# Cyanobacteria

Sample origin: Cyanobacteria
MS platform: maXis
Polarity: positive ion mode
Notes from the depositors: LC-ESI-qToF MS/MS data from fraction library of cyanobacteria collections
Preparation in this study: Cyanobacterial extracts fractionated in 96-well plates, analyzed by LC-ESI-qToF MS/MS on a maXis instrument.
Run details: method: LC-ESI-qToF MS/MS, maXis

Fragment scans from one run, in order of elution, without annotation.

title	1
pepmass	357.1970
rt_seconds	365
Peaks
99.055;235
151.036;971
196.149;207
202.978;195
213.126;370
216.185;203
225.059;183
227.097;303
228.112;804
229.078;350
231.134;183
245.110;287
257.114;259
259.148;207
259.218;187
263.226;195
269.111;541
274.211;207
291.054;211
295.163;195
295.225;350
313.179;338
323.207;207
333.171;310
337.225;251
339.190;999
341.214;342
351.188;490
END

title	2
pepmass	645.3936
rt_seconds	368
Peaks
175.106;13
189.127;12
195.100;27
196.100;11
206.127;19
207.100;153
208.108;13
211.063;11
219.138;12
235.129;18
246.121;34
247.131;389
248.136;50
249.137;11
264.132;27
267.088;13
315.193;12
317.209;202
318.214;43
319.215;15
333.177;10
333.204;30
335.220;999
335.298;10
336.222;155
337.195;11
350.209;10
627.396;12
END

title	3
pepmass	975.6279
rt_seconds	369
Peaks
211.064;479
229.076;482
241.076;185
269.105;194
317.180;115
333.174;813
334.176;138
335.176;145
339.190;403
351.184;999
352.187;179
353.190;128
357.201;436
369.194;530
370.201;164
383.173;175
423.204;107
505.281;212
506.287;126
535.290;106
545.314;138
609.376;125
627.395;280
628.396;141
645.407;160
646.412;133
663.412;156
669.434;187
END

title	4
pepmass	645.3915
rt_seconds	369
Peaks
175.110;18
192.110;17
195.098;33
206.125;12
207.100;227
208.103;39
247.131;91
248.135;16
317.209;130
318.214;55
319.218;20
333.173;10
333.200;14
335.220;999
336.223;154
337.228;11
351.182;19
645.399;16
END

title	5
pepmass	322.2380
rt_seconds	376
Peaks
124.083;588
152.112;447
153.022;470
160.117;423
201.130;435
206.134;470
207.098;517
211.075;458
223.104;388
239.061;599
253.131;517
257.202;435
265.137;494
275.196;376
280.235;411
280.905;435
301.211;317
302.212;364
320.227;952
322.241;999
END

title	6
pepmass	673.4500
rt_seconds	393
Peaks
131.009;99
164.116;89
173.050;60
179.068;61
191.068;218
192.077;126
215.104;58
245.115;196
246.113;61
250.153;58
257.114;61
337.238;101
338.232;62
341.203;133
349.163;62
354.183;61
358.206;100
359.217;999
360.222;199
361.232;128
363.177;61
363.213;68
363.253;65
381.115;60
383.142;62
421.218;64
539.332;67
563.305;67
END

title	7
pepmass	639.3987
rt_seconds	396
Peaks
139.056;46
147.083;35
147.117;41
150.097;45
155.068;44
199.097;40
225.110;51
235.130;35
241.162;45
290.178;45
298.152;45
298.857;35
305.159;35
317.120;34
319.204;36
321.247;41
337.232;64
339.238;34
355.102;61
361.238;35
387.192;40
391.229;35
474.490;39
499.120;45
519.317;40
553.297;37
567.298;37
639.408;999
END

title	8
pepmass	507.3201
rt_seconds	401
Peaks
112.050;468
127.043;620
156.071;468
186.103;557
190.100;506
193.083;607
221.029;493
243.114;569
247.087;708
259.106;481
261.093;518
283.045;481
287.172;595
297.239;493
337.232;645
338.223;493
345.096;493
353.203;518
369.179;759
385.171;506
410.479;670
421.223;506
422.224;531
427.204;481
443.252;506
461.323;481
480.798;569
505.338;999
END

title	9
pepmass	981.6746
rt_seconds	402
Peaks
155.035;106
211.064;439
212.068;100
229.076;290
230.081;100
239.094;93
247.084;112
335.190;479
336.196;161
341.203;204
353.199;717
354.204;89
359.222;274
360.183;98
371.212;335
383.174;201
507.301;291
508.301;119
525.303;95
526.307;89
535.327;93
581.096;91
667.449;999
668.449;375
669.438;282
670.451;89
673.467;132
693.083;106
END

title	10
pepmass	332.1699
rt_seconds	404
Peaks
99.085;673
141.070;788
149.130;749
155.107;749
166.083;942
183.136;942
211.064;692
221.194;827
229.075;999
263.240;480
286.184;749
296.241;711
END

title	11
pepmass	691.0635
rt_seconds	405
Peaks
139.038;81
171.114;86
195.104;99
223.155;96
236.141;76
239.147;84
243.174;97
246.102;81
251.186;76
253.196;84
263.074;76
277.139;81
281.190;100
299.204;170
356.874;81
379.232;116
381.200;156
393.203;83
409.108;113
409.123;91
410.104;170
424.220;81
427.116;151
428.106;84
551.131;170
611.149;304
612.155;178
691.073;999
END

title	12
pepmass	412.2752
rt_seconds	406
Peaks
140.001;81
159.984;70
165.178;83
177.116;92
189.173;95
193.124;93
207.099;343
231.103;79
245.060;74
249.149;81
254.179;74
256.033;72
268.036;83
269.060;72
283.061;75
297.235;79
304.145;75
332.174;192
333.178;84
333.212;111
334.175;126
334.201;81
336.928;90
337.237;999
353.208;83
393.168;72
409.290;81
410.317;126
END

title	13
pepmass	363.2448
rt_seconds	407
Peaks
109.980;89
120.090;85
149.132;99
164.109;108
185.010;85
192.108;77
193.083;64
193.149;97
208.137;77
222.145;87
224.158;97
231.091;76
234.145;999
236.172;118
249.145;66
262.135;81
274.075;81
281.246;77
284.328;83
288.157;70
302.217;74
307.130;68
309.023;74
341.944;72
346.145;74
346.272;76
361.143;83
361.233;170
END

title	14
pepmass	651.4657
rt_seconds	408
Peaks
107.969;33
155.043;31
156.120;33
158.968;30
159.003;28
172.199;45
177.126;38
190.124;31
207.100;641
208.103;75
230.078;28
248.120;44
275.191;30
319.221;57
320.218;40
334.171;53
335.185;53
337.237;999
338.239;225
339.237;33
340.248;29
341.206;90
342.228;29
353.202;75
381.196;29
469.284;35
508.304;36
649.450;103
END

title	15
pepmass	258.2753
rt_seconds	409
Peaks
109.103;68
119.086;57
123.117;63
135.049;66
137.136;58
163.110;62
178.988;66
188.167;63
188.987;66
189.166;66
193.966;63
194.935;71
198.082;77
199.069;57
207.174;57
211.064;65
212.069;77
215.027;57
219.948;40
234.941;63
235.102;62
240.267;57
244.120;65
247.093;55
251.085;71
256.265;87
256.300;114
258.279;999
END

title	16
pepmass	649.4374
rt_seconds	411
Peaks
155.112;42
189.126;34
205.115;33
207.101;194
213.099;44
235.131;56
309.214;48
319.186;36
320.203;36
320.239;37
332.180;44
335.197;118
335.249;46
337.234;999
338.238;170
339.193;36
344.230;35
349.196;36
353.071;36
353.204;90
353.232;40
391.224;40
450.217;45
507.301;36
537.239;34
554.791;35
641.270;33
647.360;52
END

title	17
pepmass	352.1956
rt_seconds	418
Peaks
91.987;617
135.074;999
137.131;518
143.075;617
163.118;543
179.161;494
199.024;518
222.157;814
223.170;444
224.095;506
224.131;531
229.072;531
237.152;395
240.931;580
241.196;531
251.155;629
261.150;568
270.310;605
331.304;703
332.301;358
333.125;444
349.193;407
350.182;888
350.220;469
350.354;617
END

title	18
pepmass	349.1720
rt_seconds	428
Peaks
112.974;476
132.013;390
146.871;343
147.129;514
181.105;476
183.082;457
195.151;476
215.105;523
217.075;447
217.104;457
220.815;418
220.933;333
222.151;447
225.190;418
235.132;999
236.130;637
257.113;399
267.206;352
270.315;552
271.328;399
304.894;371
309.204;514
310.074;371
316.266;352
347.208;333
347.258;580
347.295;562
END

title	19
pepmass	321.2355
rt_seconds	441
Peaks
107.967;348
161.136;440
165.127;366
171.104;394
179.140;403
187.888;522
189.091;440
189.135;449
212.995;348
213.134;385
221.108;403
247.901;339
249.200;358
258.110;440
277.175;348
283.809;394
295.190;330
304.238;504
306.245;385
319.158;376
319.193;486
319.223;999
319.332;358
END

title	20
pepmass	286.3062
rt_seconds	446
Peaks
54.073;384
152.992;395
173.096;428
268.298;373
284.289;835
284.334;999
END

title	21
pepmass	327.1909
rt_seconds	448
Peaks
137.096;109
162.983;95
166.088;112
171.104;104
181.135;115
187.005;112
198.177;112
243.089;104
267.209;109
267.232;120
286.307;150
294.243;93
294.283;71
303.187;115
303.298;95
304.044;109
325.155;98
325.199;109
325.273;999
END

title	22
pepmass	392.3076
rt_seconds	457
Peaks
94.033;40
122.059;62
150.090;94
164.106;146
165.114;48
178.125;55
179.127;85
192.135;86
197.069;46
220.167;199
221.176;999
222.178;234
236.162;207
238.177;94
249.099;49
249.207;90
250.178;374
251.184;51
260.138;45
264.196;110
276.194;53
290.209;112
291.213;49
316.110;68
374.303;358
375.309;183
376.308;50
390.290;62
END

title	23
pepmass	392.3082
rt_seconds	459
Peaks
136.075;16
150.088;44
151.094;18
164.103;31
166.083;9
177.125;9
178.120;41
179.126;18
192.135;28
206.151;16
220.169;76
221.175;355
222.181;56
223.184;11
236.161;56
238.176;31
239.181;11
250.177;166
251.179;22
262.179;25
264.195;18
276.192;21
290.211;33
291.213;10
347.309;12
374.303;155
375.306;69
392.314;999
END

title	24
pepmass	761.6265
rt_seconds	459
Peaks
165.112;56
166.082;53
173.015;49
177.123;54
178.120;49
192.136;51
205.041;43
221.177;96
239.191;42
244.944;43
250.180;45
262.178;149
263.185;84
277.204;46
290.153;43
299.162;51
312.159;43
322.165;54
349.198;47
374.301;142
391.244;556
392.248;212
392.312;999
393.314;151
408.281;55
437.161;42
476.246;42
759.633;43
END

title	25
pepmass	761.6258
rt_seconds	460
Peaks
219.109;58
220.167;55
220.936;54
221.175;64
250.187;52
261.173;64
262.179;357
263.182;217
280.165;56
332.681;74
374.298;82
381.180;62
389.808;55
391.246;999
392.249;283
392.312;680
393.215;60
393.254;115
393.316;241
394.319;129
410.837;54
475.231;56
524.390;52
554.987;52
612.247;54
613.449;59
713.982;54
759.451;67
END

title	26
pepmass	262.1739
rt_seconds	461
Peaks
65.988;999
107.083;745
139.065;882
149.093;725
173.130;745
178.985;862
180.960;823
185.102;941
190.975;686
211.081;686
END

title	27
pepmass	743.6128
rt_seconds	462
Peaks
163.072;51
201.003;72
212.199;53
236.165;64
262.180;169
263.180;58
266.146;53
288.927;55
297.121;60
312.180;55
336.336;57
343.207;60
349.203;50
362.130;62
374.303;999
375.306;150
376.310;168
377.311;54
391.244;75
392.313;44
393.319;115
402.065;51
411.305;53
417.239;57
425.312;60
429.241;58
448.271;55
450.765;49
END

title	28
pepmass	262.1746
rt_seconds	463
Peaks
133.959;50
143.997;40
149.061;39
182.100;63
185.093;46
199.957;40
204.252;48
223.139;40
239.840;40
260.281;76
262.177;999
END

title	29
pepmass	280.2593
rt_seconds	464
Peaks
100.072;338
137.131;307
142.121;275
149.130;315
153.103;299
167.105;299
173.141;291
196.915;307
198.221;999
205.087;346
205.152;330
206.131;464
208.924;283
209.157;330
210.767;386
231.267;401
239.062;409
243.079;370
245.026;307
247.966;330
260.022;275
263.237;213
278.195;236
278.238;275
END

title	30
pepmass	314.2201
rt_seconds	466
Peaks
95.084;770
137.125;729
158.886;812
196.211;583
211.982;874
235.121;729
260.148;853
292.700;874
296.714;978
311.257;916
312.261;999
END
